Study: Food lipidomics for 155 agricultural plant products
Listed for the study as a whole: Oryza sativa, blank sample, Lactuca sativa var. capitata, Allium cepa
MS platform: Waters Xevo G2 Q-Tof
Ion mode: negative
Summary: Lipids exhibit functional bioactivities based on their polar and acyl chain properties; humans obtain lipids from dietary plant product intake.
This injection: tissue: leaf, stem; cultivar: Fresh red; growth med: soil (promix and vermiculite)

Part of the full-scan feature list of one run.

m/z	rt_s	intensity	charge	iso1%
911.6963	382	6.8e2	1	43
142.8794	382	5.6e2	-	-
1441.8967	382	4.5e2	-	-
101.9348	382	3.8e2	-	-
1083.7723	382	3.6e2	-	-
829.6694	382	2.5e2	-	-
485.2843	382	2.0e2	-	-
670.4563	383	4.2e2	-	-
603.4997	384	7.1e2	-	-
497.4578	384	4.8e2	-	-
1442.9303	384	4.5e2	-	-
159.9760	384	2.7e2	-	-
755.6547	385	7.8e2	-	-
593.4607	385	6.4e2	-	-
144.8830	385	3.8e2	-	-
324.7150	386	2.7e2	-	-
160.8401	387	3.5e2	-	-
320.7056	389	8.2e2	-	-
672.4609	389	3.6e2	-	-
734.3534	391	6.3e2	-	-
1441.8968	391	4.2e2	-	-
696.4682	391	3.3e2	-	-
736.3532	391	2.5e2	-	-
182.8347	391	2.0e2	-	-
802.5576	392	3.3e2	-	-
201.8038	392	2.4e2	-	-
195.8088	393	5.1e2	-	-
142.8815	393	3.7e2	-	-
124.0544	393	2.5e2	-	-
655.4799	393	2.5e2	-	-
672.5401	393	2.4e2	-	-
742.6813	394	6.0e2	-	-
856.6747	395	8.3e2	-	-
585.4827	395	7.1e2	-	-
219.8447	395	5.7e2	-	-
826.5505	395	4.1e2	-	-
672.4768	395	6.0e2	-	-
134.8897	395	3.5e2	-	-
914.6654	395	2.4e2	-	-
120.0581	395	2.0e2	-	-
